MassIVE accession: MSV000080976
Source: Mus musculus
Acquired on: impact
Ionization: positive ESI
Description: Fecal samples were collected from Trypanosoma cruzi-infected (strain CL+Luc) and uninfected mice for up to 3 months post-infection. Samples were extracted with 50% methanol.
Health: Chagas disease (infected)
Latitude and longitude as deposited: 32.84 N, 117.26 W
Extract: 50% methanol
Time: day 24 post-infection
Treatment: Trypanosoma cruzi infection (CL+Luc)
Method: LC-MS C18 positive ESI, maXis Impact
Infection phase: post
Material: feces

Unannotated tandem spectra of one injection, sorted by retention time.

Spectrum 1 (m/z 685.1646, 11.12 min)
S (>40%):
682.464, 682.131, 682.798, 447.294, 679.460, 505.336
M (10-40%):
563.377, 621.419, 409.269, 117.096

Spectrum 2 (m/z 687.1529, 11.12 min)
S (>40%):
447.295, 467.313, 505.336, 679.458, 117.096, 438.290, 621.417, 409.270, 389.252, 496.331

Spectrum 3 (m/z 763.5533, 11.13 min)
S (>40%):
117.097, 175.137, 157.127, 233.179, 760.516, 115.080, 737.501, 505.332, 447.296
M (10-40%):
467.307

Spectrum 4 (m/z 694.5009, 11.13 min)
S (>40%):
117.096, 175.138, 447.293, 433.278, 563.376, 679.460, 491.320, 505.336, 389.252, 607.402

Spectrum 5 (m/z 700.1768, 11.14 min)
S (>40%):
117.096, 447.295, 491.321, 563.379, 431.283, 505.337, 433.279, 607.406, 679.462, 489.326

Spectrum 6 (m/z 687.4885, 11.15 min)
S (>40%):
447.295, 621.420, 679.462, 438.291, 409.270, 505.335, 467.311, 389.253, 117.096, 496.333

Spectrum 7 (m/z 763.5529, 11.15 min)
S (>40%):
117.096, 175.138, 157.128, 233.179, 99.086, 447.294, 737.503, 505.335, 679.460
M (10-40%):
389.254

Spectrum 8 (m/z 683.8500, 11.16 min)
S (>40%):
679.462, 438.291, 447.295, 505.337, 467.312, 563.379, 389.254, 621.420, 117.096, 409.270

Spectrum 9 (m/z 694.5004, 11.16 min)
S (>40%):
117.097, 175.138, 447.296, 433.281, 563.379, 679.463, 505.336, 607.404, 621.420, 431.283

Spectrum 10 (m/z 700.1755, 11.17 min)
S (>40%):
117.096, 447.296, 679.462, 433.280, 563.378, 665.446, 175.139, 491.322, 460.305, 489.323

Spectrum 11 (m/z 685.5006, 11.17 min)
S (>40%):
447.296, 679.463, 621.420, 505.336, 389.254, 563.379, 438.291, 117.096, 467.311, 409.271

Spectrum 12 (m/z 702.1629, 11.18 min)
S (>40%):
431.284, 447.295, 438.292, 460.304, 467.312, 409.270, 505.338, 489.325, 389.254, 679.461

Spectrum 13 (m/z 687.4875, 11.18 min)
S (>40%):
447.296, 679.463, 438.292, 409.271, 467.311, 505.337, 621.420, 563.378, 496.334, 389.256

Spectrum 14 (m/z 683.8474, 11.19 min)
S (>40%):
447.297, 505.338, 679.463, 621.419, 438.292, 389.254, 409.272, 563.378, 467.312, 496.333

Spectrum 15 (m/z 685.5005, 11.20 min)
S (>40%):
447.294, 505.336, 679.461, 621.418, 389.253, 563.377, 438.290, 467.310, 117.096, 409.270

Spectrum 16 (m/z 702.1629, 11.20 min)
S (>40%):
431.282, 447.295, 438.290, 467.312, 460.304, 489.323, 409.269, 679.460, 433.280, 505.333

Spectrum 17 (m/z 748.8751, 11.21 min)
S (>40%):
175.138, 117.096, 447.295, 737.503, 563.377, 157.128, 505.336, 621.419, 679.460, 417.267

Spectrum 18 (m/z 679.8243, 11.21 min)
S (>40%):
447.294, 505.336, 117.097, 621.420, 563.377, 389.253, 175.138, 438.290, 467.312, 409.269

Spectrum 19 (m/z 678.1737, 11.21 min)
S (>40%):
117.097, 447.295, 505.335, 438.291, 409.269, 389.255, 467.314, 175.137, 496.332, 621.421

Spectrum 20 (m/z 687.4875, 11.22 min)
S (>40%):
438.290, 409.269, 467.310, 679.461, 447.294, 621.419, 505.335, 496.331, 563.377, 389.253

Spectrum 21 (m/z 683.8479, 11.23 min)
S (>40%):
447.294, 679.461, 505.336, 409.269, 621.418, 563.378, 467.312, 438.290, 389.253, 117.096

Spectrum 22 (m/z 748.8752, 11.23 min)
S (>40%):
117.096, 175.137, 447.295, 505.336, 389.253, 475.307, 446.290, 621.418, 504.328, 233.179

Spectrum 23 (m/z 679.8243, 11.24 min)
S (>40%):
447.294, 505.336, 563.378, 621.420, 117.096, 438.291, 389.253, 175.137, 409.270, 467.311

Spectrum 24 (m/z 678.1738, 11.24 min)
S (>40%):
447.294, 505.336, 409.269, 467.311, 563.376, 438.291, 175.137, 389.253, 117.096, 380.248

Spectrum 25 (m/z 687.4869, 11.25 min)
S (>40%):
438.291, 679.462, 447.295, 467.312, 505.337, 621.420, 409.270, 563.379, 389.254, 496.333

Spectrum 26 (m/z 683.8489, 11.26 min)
S (>40%):
447.295, 679.462, 438.291, 621.420, 505.338, 563.379, 389.255, 409.270, 467.312, 496.333

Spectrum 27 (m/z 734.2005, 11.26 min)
S (>40%):
447.298, 686.805, 175.138, 687.142, 419.264, 709.473, 424.275, 117.096, 621.423, 438.296

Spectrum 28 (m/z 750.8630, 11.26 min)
S (>40%):
475.309, 505.336, 438.292, 679.461, 446.289, 737.503, 447.295, 389.255, 504.330, 621.421

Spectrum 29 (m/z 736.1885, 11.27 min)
S (>40%):
453.296, 424.275, 438.291, 447.294, 621.421, 482.319, 409.271, 511.339, 117.096, 419.265

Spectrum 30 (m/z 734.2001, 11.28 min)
S (>40%):
117.096, 447.296, 175.138, 686.805, 453.295, 424.276, 679.462, 389.257, 511.336, 621.424
